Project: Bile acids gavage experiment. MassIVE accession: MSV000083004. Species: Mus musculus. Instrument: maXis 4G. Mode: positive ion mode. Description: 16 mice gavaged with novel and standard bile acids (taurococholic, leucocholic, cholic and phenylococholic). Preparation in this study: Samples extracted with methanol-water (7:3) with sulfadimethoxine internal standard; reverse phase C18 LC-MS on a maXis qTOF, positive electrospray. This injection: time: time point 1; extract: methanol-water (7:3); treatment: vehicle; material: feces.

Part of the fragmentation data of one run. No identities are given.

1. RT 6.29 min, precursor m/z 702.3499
{"MZ": [702.3546,393.2585,357.2788,415.2868,539.3083,184.0802,281.0973,104.1122,451.1423,478.1440,335.1208,567.2241,249.1087,340.0910],
 "i": [100,11,9,4,4,4,4,3,3,3,3,3,3,3]}

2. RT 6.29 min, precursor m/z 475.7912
{"MZ": [306.2769,449.2526,240.0994,431.2467,184.0769,467.2675,337.2005,280.1479,416.2874,450.2590,413.2374,149.0977,307.2813,415.2785],
 "i": [100,66,56,50,43,34,25,16,15,15,12,12,12,11]}

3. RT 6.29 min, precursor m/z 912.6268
{"MZ": [184.0739,520.3375,521.3377,542.3170,546.3470,543.3270,522.3414,483.2608,520.2067,393.2569,518.2765,823.5298,185.0775,357.2410],
 "i": [100,80,12,8,4,4,4,4,4,3,3,3,3,3]}

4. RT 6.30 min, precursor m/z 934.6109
{"MZ": [542.3201,543.3210,483.2490,545.3405,544.3271,245.0937,521.3443,177.0573,393.2651,184.0728,484.2455,263.2306,383.1519,565.3043],
 "i": [100,20,10,8,7,5,5,4,4,4,4,4,4,3]}

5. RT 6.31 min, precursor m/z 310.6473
{"MZ": [266.0331,240.0537,238.0375,248.0237,284.0428,230.0149,222.0461,105.0749,147.1196,186.0240,171.1210,267.0358,227.1488,220.0292],
 "i": [100,30,28,25,21,19,19,11,11,10,9,8,8,7]}

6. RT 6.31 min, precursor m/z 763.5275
{"MZ": [393.2586,391.2431,394.2620,392.2450,184.0745,395.2623,357.2776],
 "i": [100,29,25,6,5,3,2]}

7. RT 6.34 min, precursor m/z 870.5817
{"MZ": [478.2903,337.2731,479.2943,460.2809,393.2599,338.2724,306.2788,480.2953,500.2694,357.2853,307.2782,461.2831,339.2678,216.0695],
 "i": [100,48,27,21,19,15,10,7,6,5,4,4,3,3]}

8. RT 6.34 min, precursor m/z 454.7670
{"MZ": [415.2804,416.2833,357.2854,433.2835,335.1919,449.2499,353.1991,235.1584,317.1798,431.2523,358.2829,355.2120,135.1184,282.2751],
 "i": [100,19,18,15,10,9,8,7,7,7,7,6,6,6]}

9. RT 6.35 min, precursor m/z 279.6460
{"MZ": [184.0746,104.1111,216.9787,190.9637,125.0030,228.9796,112.9953,149.0156,198.9687,86.1027,131.0046,185.0787,180.9613,162.9502],
 "i": [100,29,29,17,15,14,13,12,9,9,7,6,6,6]}

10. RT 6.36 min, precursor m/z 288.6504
{"MZ": [184.0740,256.0047,274.0139,125.0036,214.9457,181.0265,228.9821,270.9709,252.9561,238.0023,240.1024,104.1108,240.9543,216.9825],
 "i": [100,41,40,26,23,22,18,18,18,17,17,16,15,12]}

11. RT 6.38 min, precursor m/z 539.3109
{"MZ": [483.2469,104.1110,539.3122,502.3296,484.2496,337.2736,146.9845,473.1979,509.7692,503.3314,240.0977],
 "i": [100,51,8,7,7,6,4,3,2,2,2]}

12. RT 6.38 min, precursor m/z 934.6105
{"MZ": [542.3201,543.3236,104.1112,483.2460,544.3243,520.3374],
 "i": [100,33,13,11,6,2]}

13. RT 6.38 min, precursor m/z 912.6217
{"MZ": [520.3383,542.3188,521.3415,104.1115,184.0751,483.2436,543.3268,522.3442,502.3278],
 "i": [100,40,27,22,13,10,10,5,3]}

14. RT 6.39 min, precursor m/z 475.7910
{"MZ": [184.0753,449.2605,337.2070,337.2726,280.1494,431.2431,467.2649,306.2814,240.1005,104.1081,432.2523,475.7935,450.2648,473.1944],
 "i": [100,87,58,57,46,44,39,39,38,31,28,26,21,19]}

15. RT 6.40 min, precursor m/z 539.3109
{"MZ": [483.2451,104.1108,484.2520,337.2727,146.9841,502.3241,86.1019,499.2202],
 "i": [100,43,11,7,5,4,2,2]}

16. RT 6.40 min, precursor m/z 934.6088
{"MZ": [542.3204,543.3182,104.1113,483.2460,544.3294,520.3453,484.2444,545.3326,521.3427],
 "i": [100,31,19,15,8,6,3,3,2]}

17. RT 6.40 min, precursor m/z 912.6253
{"MZ": [520.3371,521.3416,542.3184,104.1111,184.0730,543.3192,522.3429,502.3216,483.2461,391.2468,484.2467],
 "i": [100,29,19,13,11,6,4,4,3,2,2]}

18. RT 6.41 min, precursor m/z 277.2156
{"MZ": [190.9642,216.9779,184.0728,104.1120,172.9549,125.0026,136.9315,98.9899,105.0742,91.0587,112.9947,93.0749,162.9484,154.9387],
 "i": [100,57,56,41,39,33,30,26,24,22,21,18,18,16]}

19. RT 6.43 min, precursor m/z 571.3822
{"MZ": [315.2405,202.1586,168.1795,343.2316,313.2639,155.0182,467.2617,248.1700,316.2536,147.0400,449.2558,355.2629,413.2268,144.1012],
 "i": [100,56,21,21,20,14,14,11,10,9,9,8,8,8]}

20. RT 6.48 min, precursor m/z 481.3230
{"MZ": [481.3271,397.2719,437.2578,306.2748,147.1199,337.2823,280.1324,438.2632,307.2867,240.1011,399.2518,215.1846,465.3065,188.1546],
 "i": [100,33,20,16,15,13,9,9,9,8,8,8,7,7]}

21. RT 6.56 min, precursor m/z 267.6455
{"MZ": [184.0739,104.1114,190.9657,216.9784,180.9597,198.9677,112.9933,228.9789,162.9487,149.0140,131.0021,154.9440,86.1039,258.0365],
 "i": [100,43,33,28,20,20,20,19,12,12,11,10,9,9]}

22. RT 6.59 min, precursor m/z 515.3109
{"MZ": [459.2446,104.1110,313.2721,478.3266,460.2499,515.3104,146.9846,184.0730,86.1028],
 "i": [100,48,9,7,6,5,5,2,2]}

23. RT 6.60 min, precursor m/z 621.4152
{"MZ": [621.4163,540.0052,184.0758,477.9754,558.0135,475.9939,415.9601,159.1245,455.9861,329.9545,288.9720,393.9630,204.1062,230.0443],
 "i": [100,20,6,6,5,5,4,4,4,4,3,3,3,3]}

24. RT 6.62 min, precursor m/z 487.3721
{"MZ": [487.3743,484.3178,215.1783,189.1626,179.1047,104.1099,485.3323,390.2939,155.0114,409.1825,164.1477,176.9899,95.0884,325.1706],
 "i": [100,17,17,17,16,14,13,12,12,12,12,11,11,11]}

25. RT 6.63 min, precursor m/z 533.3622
{"MZ": [533.3633,184.0755,133.1070,339.2821,337.2762,195.0065,531.2868,439.2248,399.0767,142.9404,485.2921,429.1964,119.0884,145.1075],
 "i": [100,3,3,2,2,2,2,2,2,2,2,2,1,1]}

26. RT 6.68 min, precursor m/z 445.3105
{"MZ": [445.3128,190.9669,149.0975,400.8416,107.0875,131.0083,137.0156,95.0889,353.1916,150.1052,287.1370,184.0749,122.0766,167.0273],
 "i": [100,11,8,6,6,6,6,6,6,6,5,5,5,5]}

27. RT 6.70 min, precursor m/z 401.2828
{"MZ": [401.2868,91.0590,353.2046,134.1111,266.0320,213.1597,189.1270,152.0817,93.0794,305.1660,243.0475,385.3438,321.8497,119.0642],
 "i": [100,12,10,10,8,8,8,7,7,7,7,7,7,7]}

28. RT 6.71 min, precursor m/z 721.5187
{"MZ": [393.2580,351.2508,391.2404,394.2616,352.2541,104.1144,177.0631,392.2549,536.2317,393.1425,606.1237,353.2492,145.0742,350.2217],
 "i": [100,93,21,12,12,10,9,5,5,4,4,4,4,4]}

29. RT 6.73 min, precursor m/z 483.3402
{"MZ": [483.3417,184.0748,437.2633,240.1003,313.2761,125.0036,149.1017,481.2888,339.2842,138.0619,480.3381,308.2757,340.2931,166.0872],
 "i": [100,17,6,6,5,5,5,4,3,3,3,3,3,3]}

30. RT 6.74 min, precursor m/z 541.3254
{"MZ": [485.2620,104.1116,146.9843,339.2851,486.2662,504.3406,184.0740,539.3139,483.2491,86.1008,240.0962,475.2148],
 "i": [100,74,8,7,7,6,3,3,3,3,2,2]}

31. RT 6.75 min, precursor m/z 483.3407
{"MZ": [483.3388,184.0746,181.0272,125.0030,104.1101,480.3479,240.0999,86.0998,481.3481,313.2696,335.1857,437.2596,308.2919,98.9872],
 "i": [100,66,26,26,26,14,12,9,7,7,5,5,4,4]}

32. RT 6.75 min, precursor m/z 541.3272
{"MZ": [485.2633,104.1111,539.3160,486.2672,339.2858,146.9832,483.2439,504.3360,86.1018,184.0743,475.2180],
 "i": [100,59,32,9,8,6,5,4,4,3,3]}

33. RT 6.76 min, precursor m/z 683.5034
{"MZ": [683.5061,393.2543,184.0739,196.1335,279.2309,123.0432,391.2441,545.3366,355.2522,622.0466,104.1076,190.0448,251.1246,394.2595],
 "i": [100,5,3,2,2,2,1,1,1,1,1,1,1,1]}

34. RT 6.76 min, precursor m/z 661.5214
{"MZ": [279.2310,297.2407,261.2211,280.2353,243.2082,329.2682,173.1187,121.1039,393.2631,311.2591,95.0900,165.1302,542.2532,298.2493],
 "i": [100,34,27,22,15,9,8,7,7,6,6,5,5,4]}

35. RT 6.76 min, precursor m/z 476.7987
{"MZ": [104.1109,184.0760,181.0281,240.0985,306.2793,189.1289,425.2253,86.0992,308.2979,426.1991,149.0981,451.2611,353.2006,165.0760],
 "i": [100,91,55,41,25,17,13,11,11,11,11,11,10,9]}

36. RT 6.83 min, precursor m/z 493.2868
{"MZ": [184.0747,104.1113,98.9897,155.0131,125.0033,329.1946,491.2457,287.0709,317.2008,133.1075,147.1188,339.2988,370.7576,311.1877],
 "i": [100,34,18,17,13,13,10,9,7,7,7,7,7,7]}

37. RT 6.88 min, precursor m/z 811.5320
{"MZ": [184.0733,811.5416,415.2816,515.3295,441.2926,395.2182,393.2588,445.2869,809.4852,809.5249,132.0815,467.1802,644.5279,276.1233],
 "i": [100,67,17,13,12,10,9,9,9,9,8,8,8,8]}

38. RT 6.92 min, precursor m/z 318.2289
{"MZ": [105.0751,107.0892,135.1196,109.1041,161.1358,247.0864,133.1078,93.0747,95.0897,147.1226,97.1092,217.0852,149.1322,123.1219],
 "i": [100,100,95,75,73,49,45,38,38,38,37,35,31,29]}

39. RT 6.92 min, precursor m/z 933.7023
{"MZ": [635.4520,355.2128,636.4607,337.2069,356.2185,338.2043,351.1863,633.4356,359.2124,352.1879,339.1944,357.2239,637.4758,333.1714],
 "i": [100,95,50,49,27,11,10,9,7,7,7,6,6,5]}

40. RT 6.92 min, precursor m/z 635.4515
{"MZ": [355.2134,337.2025,338.2064,356.2213,339.1889,335.2064,357.2212,502.2459,520.2628,273.1248,269.1482,524.2715,536.2479,633.4205],
 "i": [100,67,19,15,6,6,5,5,4,4,4,3,3,3]}

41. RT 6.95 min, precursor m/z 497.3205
{"MZ": [497.3223,184.0752,104.1107,495.3112,159.1182,368.1926,133.1060,199.0273,236.0849,177.0048,147.0868,281.1460,369.2038,81.0751],
 "i": [100,51,17,4,4,3,3,3,3,3,2,2,2,2]}

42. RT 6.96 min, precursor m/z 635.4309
{"MZ": [635.4326,355.2190,344.2555,337.2066,317.2105,520.2604,321.2439,351.1805,633.3670,339.1698,356.2187,536.2360,339.1908,617.4011],
 "i": [100,18,17,12,6,6,5,5,5,4,4,4,4,4]}

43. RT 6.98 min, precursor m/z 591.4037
{"MZ": [591.4065,299.1386,180.1009,300.1450,300.0979,151.0726,195.1002,181.0619,181.1052,184.0735,191.1767,263.1445,443.2082,123.0447],
 "i": [100,22,13,5,3,3,3,2,2,2,2,2,2,2]}

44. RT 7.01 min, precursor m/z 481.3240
{"MZ": [481.3254,317.2447,165.0978,187.0362,95.0902,337.2117,331.2312,335.1862,361.2027,479.2811,437.2455,131.0788,136.0881,310.1405],
 "i": [100,23,12,11,11,10,8,7,6,6,6,6,6,6]}

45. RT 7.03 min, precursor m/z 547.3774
{"MZ": [547.3798,184.0741,485.2636,475.2126,251.0944,267.0860,163.1107,165.0940,406.2862,413.2580,343.9462,499.2272,109.1100,151.0800],
 "i": [100,7,5,5,5,5,4,4,4,4,4,4,3,3]}

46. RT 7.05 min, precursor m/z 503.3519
{"MZ": [503.3531,184.0732,501.3568,333.1715,234.1498,461.1277,108.0414,208.0790,307.1600,218.0849,353.1975,260.1954,486.2641,151.0789],
 "i": [100,15,8,4,4,2,2,2,2,2,2,2,2,2]}

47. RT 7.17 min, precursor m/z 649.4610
{"MZ": [649.4679,335.2147,165.0944,337.2335,553.6112,370.2920,353.2633,175.1529,554.2380,225.2197,647.4502,357.2238,292.1526,131.0760],
 "i": [100,13,9,9,8,8,8,7,7,7,7,7,7,7]}

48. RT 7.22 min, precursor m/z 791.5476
{"MZ": [451.2713,433.2643,452.2747,791.5583,415.2732,359.2924,319.2184,317.2083,399.2814,453.2748,184.0764,320.2482,755.5472,606.5632],
 "i": [100,30,30,18,17,10,8,6,6,6,5,5,5,5]}

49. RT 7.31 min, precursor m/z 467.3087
{"MZ": [467.3089,317.2440,155.0116,318.2496,98.9892,151.0812,170.1711,351.1864,113.0577,335.1704,81.0747,189.1212,275.1602,242.9670],
 "i": [100,37,12,10,7,6,4,4,4,4,4,3,3,3]}

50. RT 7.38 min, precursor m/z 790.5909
{"MZ": [467.3125,468.3173,184.0762,346.2688,466.3022,469.3180,465.2918,306.2765,324.2846,177.1121],
 "i": [100,28,15,8,8,7,3,2,2,2]}

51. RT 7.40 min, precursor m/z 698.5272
{"MZ": [346.2704,347.2746,375.2482,376.2539,345.2341,347.2189,349.2322],
 "i": [100,20,16,5,4,3,2]}

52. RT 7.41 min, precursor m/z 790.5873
{"MZ": [467.3116,184.0735,468.3127,375.2467,346.2665,466.3027,467.2406,307.2914,468.2343,345.2314,469.3082,123.0422,437.1832,147.1050],
 "i": [100,37,31,16,8,8,7,7,6,6,6,5,5,4]}

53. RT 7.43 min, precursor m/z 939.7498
{"MZ": [639.4869,640.4921,357.2269,375.2463,635.4525,341.2032,641.4846,323.2487,636.4528,376.2267,639.3706,643.4636,495.3127,135.0001],
 "i": [100,34,17,9,7,7,6,5,4,4,3,3,3,3]}

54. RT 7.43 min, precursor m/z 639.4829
{"MZ": [357.2289,339.2173,375.2401,639.4816,358.2317,376.2475,341.2110,346.2703,340.2178,321.1977,355.2086,319.2125,339.1402,542.2557],
 "i": [100,62,60,13,12,8,8,7,7,5,5,4,4,4]}

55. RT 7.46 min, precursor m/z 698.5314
{"MZ": [346.2698,375.2448,347.2730,347.2184,135.1189,348.2191,133.0877,656.1822,695.4644,159.0513,506.2109,83.0921,159.1472,206.1552],
 "i": [100,24,22,14,13,13,12,9,8,8,8,8,8,8]}

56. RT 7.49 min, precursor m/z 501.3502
{"MZ": [501.3519,337.2723,177.0554,186.0608,181.0794,213.1283,257.1586,318.2000,294.9299,207.1221,378.2469,499.3264,226.0189,235.1707],
 "i": [100,12,9,9,7,7,7,7,6,6,6,6,6,6]}

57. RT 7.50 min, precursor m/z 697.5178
{"MZ": [697.5160,346.2700,376.2193,375.2507,347.2180,655.2021,152.1575,233.1133,221.1599,658.1805,238.1157,277.1376,291.1901,536.2372],
 "i": [100,18,5,4,4,4,4,4,4,3,3,3,3,3]}

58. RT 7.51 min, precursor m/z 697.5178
{"MZ": [697.5192,346.2706,375.2491,695.4374,209.1612,195.1323,275.0813,364.1971,351.1314,477.6845,139.0799,199.1469,159.0815,269.0955],
 "i": [100,4,2,2,2,2,2,2,2,2,2,2,1,1]}

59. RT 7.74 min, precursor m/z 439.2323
{"MZ": [337.2045,319.1944,338.2047,355.2180,320.1982,123.0470,112.9938,339.2081,121.1080,159.1248,244.9302,356.2203,189.0414,322.2092],
 "i": [100,29,20,14,12,4,4,4,4,3,3,3,3,3]}

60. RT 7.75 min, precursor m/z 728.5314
{"MZ": [377.2644,374.2565,374.7579,378.2682,375.2591],
 "i": [100,35,16,13,4]}

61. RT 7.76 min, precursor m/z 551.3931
{"MZ": [374.2576,243.1440,374.7577,337.2035,197.1205,206.1236,263.2363,393.2357,337.2731,167.0244,149.0138,375.2618,355.2205,338.2041],
 "i": [100,41,40,35,26,18,18,13,11,10,10,9,8,8]}

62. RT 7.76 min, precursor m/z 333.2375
{"MZ": [240.2691,91.0596,92.0651,183.9870,241.2738,242.2781,120.0909,77.0441,133.0658],
 "i": [100,94,7,7,7,6,6,5,5]}

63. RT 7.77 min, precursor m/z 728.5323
{"MZ": [377.2641,374.2565,378.2681,374.7580,375.2603],
 "i": [100,20,12,9,3]}

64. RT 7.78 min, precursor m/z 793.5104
{"MZ": [337.2023,393.2288,439.2332,338.2052,355.2135,394.2359,440.2316,377.2632,319.1949,437.1818,184.0754,411.2497,605.5478,441.2057],
 "i": [100,66,35,25,19,14,13,13,10,9,8,5,5,4]}

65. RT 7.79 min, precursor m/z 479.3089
{"MZ": [479.3108,327.1944,187.0359,395.2538,315.2229,328.1904,462.3054,337.1983,306.2726,243.0943,396.2572,461.3036,395.2072,236.1272],
 "i": [100,27,19,14,8,6,5,5,5,5,5,4,4,4]}

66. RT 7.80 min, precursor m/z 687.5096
{"MZ": [333.2368,377.2637,334.2347,378.2647,133.0864,89.0650,181.0849,393.2315,237.2135,93.0759,281.0887,378.6875,199.1489,271.0046],
 "i": [100,28,16,10,7,7,7,4,4,4,4,4,4,4]}

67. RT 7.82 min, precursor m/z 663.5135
{"MZ": [377.2636,309.2385,378.2657,310.2403,379.2730],
 "i": [100,26,20,6,3]}

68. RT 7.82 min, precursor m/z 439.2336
{"MZ": [337.2034,319.1936,338.2081,355.2117,320.2006,123.0495,339.2209,356.2141,131.0013,165.0938,203.0905,99.9907,121.0936,157.1026],
 "i": [100,25,16,9,8,5,4,4,4,3,3,3,3,3]}

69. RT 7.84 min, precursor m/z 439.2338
{"MZ": [337.2028,319.1924,355.2155,338.2076,320.1972,339.1995,360.2203,84.9628,265.0903,356.2008,321.2025,337.3973,225.1121,165.0991],
 "i": [100,24,21,20,4,3,3,3,3,3,3,2,2,2]}

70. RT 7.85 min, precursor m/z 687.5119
{"MZ": [377.2663,333.2396,378.2688,379.2783,334.2512,331.2264,335.2580,191.1386,133.0884,236.1658,377.2203,264.9416,279.2245,246.0344],
 "i": [100,54,25,8,7,7,7,5,5,4,4,4,4,3]}

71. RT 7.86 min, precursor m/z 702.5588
{"MZ": [348.2854,377.2649,349.2916,378.2680,346.2687,339.2859,147.1071,350.2927,345.1979,277.1943,184.0753,379.2780],
 "i": [100,43,17,6,5,4,4,3,2,2,2,2]}

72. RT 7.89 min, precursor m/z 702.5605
{"MZ": [348.2859,377.2655,349.2876,378.2685,184.0740,350.2908],
 "i": [100,35,18,8,4,3]}

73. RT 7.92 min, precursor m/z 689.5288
{"MZ": [377.2632,335.2552,378.2694,317.1809,379.2717,335.1852,336.2574,323.1970,357.2153],
 "i": [100,43,30,7,6,5,4,4,2]}

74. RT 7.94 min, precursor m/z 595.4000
{"MZ": [335.1886,317.1779,336.1909,318.1807,353.1980,358.2105,138.1066,337.1973,324.1938,315.2283],
 "i": [100,78,31,21,3,3,3,2,2,2]}

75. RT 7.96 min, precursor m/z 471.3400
{"MZ": [471.3403,321.2737,137.0988,298.9580,152.0858,178.0402,143.1132,175.0335,98.9906,172.0480,322.2366,171.0934,464.5368],
 "i": [100,29,6,6,5,4,4,4,4,4,4,3,3]}

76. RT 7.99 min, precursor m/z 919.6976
{"MZ": [471.3419,472.3447,470.3322,473.3406,471.2442,469.2480,301.1774,278.2184,917.6898,703.4208,160.1420,573.3752,615.4156,474.2705],
 "i": [100,59,38,7,6,5,4,4,4,4,4,3,3,3]}

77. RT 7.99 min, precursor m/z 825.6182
{"MZ": [471.3431,472.3449,335.1905,147.1055,473.3510,191.1299,203.1831,323.1884,377.2624,470.2751,89.0631,470.3388,471.2841,209.1292],
 "i": [100,33,13,10,8,5,5,5,5,4,4,4,4,4]}

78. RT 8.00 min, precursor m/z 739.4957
{"MZ": [263.1385,459.3593,184.0745,86.1017,116.0746,233.1687,460.3602,120.0843,364.2820,261.1615,346.2739,147.1067,133.0921,103.0796],
 "i": [100,64,62,61,59,41,31,28,23,21,17,17,13,12]}

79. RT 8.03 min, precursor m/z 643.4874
{"MZ": [331.2234,335.2533,332.2279,336.2581,543.2470,281.1363,133.0906,333.1399,327.1706,333.2544,165.0923,275.1614,330.2363,337.0866],
 "i": [100,39,12,7,5,4,4,4,4,3,3,3,3,3]}

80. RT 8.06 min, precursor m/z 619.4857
{"MZ": [307.2249,335.2567,308.2274,333.2413,311.2019,540.0078,475.9975,332.2279,520.2627,477.9892,558.0129,331.2292,336.2562,311.9555],
 "i": [100,51,36,33,24,20,16,16,16,15,15,14,14,13]}

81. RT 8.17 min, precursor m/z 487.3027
{"MZ": [197.0831,198.0857,235.0992,191.0776,187.0766,189.0902,171.0698,175.0475,194.0629,219.0985,177.0930,109.0671,154.0656,217.0817],
 "i": [100,21,18,18,14,10,10,9,9,9,8,7,7,7]}

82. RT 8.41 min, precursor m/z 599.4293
{"MZ": [337.2043,355.2160,319.1966,338.2119,119.0919,325.2091,465.2794,283.0314,356.2167,295.1200,317.1679,199.1406,271.1641,263.0731],
 "i": [100,43,27,25,15,10,9,8,8,8,8,7,7,6]}

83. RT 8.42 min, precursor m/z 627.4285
{"MZ": [325.2109,297.2791,326.2163,191.1806,349.2130,625.4336,185.1590,247.2430,111.0860,340.2481,179.0665,265.2455,133.0996,624.0383],
 "i": [100,18,16,15,13,12,11,11,9,9,7,7,6,6]}

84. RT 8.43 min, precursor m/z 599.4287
{"MZ": [337.2029,338.2043,355.2166,109.1090,319.1880,123.0431,193.1194,285.2270,159.1278,406.1848,184.8901,181.0460,283.1222,325.2092],
 "i": [100,20,19,13,11,9,7,7,7,7,7,7,7,7]}

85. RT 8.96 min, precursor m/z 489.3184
{"MZ": [177.0570,145.0301,240.9142,178.0586,146.0354,85.0353,162.0304,144.9969,263.0433,177.1246,121.1040,293.1046,307.1067],
 "i": [100,34,11,10,5,4,4,4,4,4,4,3,3]}

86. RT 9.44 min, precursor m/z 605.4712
{"MZ": [605.4724,307.2267,321.2383,308.2298,322.2500,309.1265,176.0634,240.9187,242.9070,278.1310,505.3367,212.1052,352.8443,164.9251],
 "i": [100,25,16,6,5,4,3,3,3,3,3,3,3,2]}

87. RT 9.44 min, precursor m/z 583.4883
{"MZ": [299.1385,217.1941,235.2056,109.1051,300.1403,135.0045,236.2091,253.2176,83.0912,147.1193,151.1156,137.1034,271.1387,135.1194],
 "i": [100,18,16,13,11,11,10,10,9,9,8,7,7,6]}

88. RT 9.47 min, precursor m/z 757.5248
{"MZ": [184.0744,133.0877,177.1132,191.1283,205.1448,147.1052,159.1415,145.1233,186.1256,117.0964,131.1086,103.0804,185.0840,231.1563],
 "i": [100,21,14,12,11,11,7,6,6,6,6,5,5,5]}

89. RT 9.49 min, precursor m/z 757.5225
{"MZ": [184.0729,133.0883,177.1121,89.0641,191.1324,205.1447,99.0859,161.1163,189.1449,186.1226,213.1117,263.1848,159.1365,131.0733],
 "i": [100,17,14,12,10,9,7,7,7,6,6,6,6,5]}

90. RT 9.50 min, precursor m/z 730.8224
{"MZ": [184.0748,133.0865,177.1118,191.1269,147.1051,235.1552,233.1684,175.1358,173.0961,205.1429,103.0759,339.2852,239.1433,89.0652],
 "i": [100,44,41,30,25,18,16,16,15,12,12,10,10,10]}

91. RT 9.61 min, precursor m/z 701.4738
{"MZ": [339.2875,133.0883,177.1134,364.2589,205.1412,194.1235,115.0782,191.1286,563.5327,340.2901,362.9185,249.1668,291.2164,213.1091],
 "i": [100,27,27,25,23,22,21,18,18,15,15,14,14,13]}
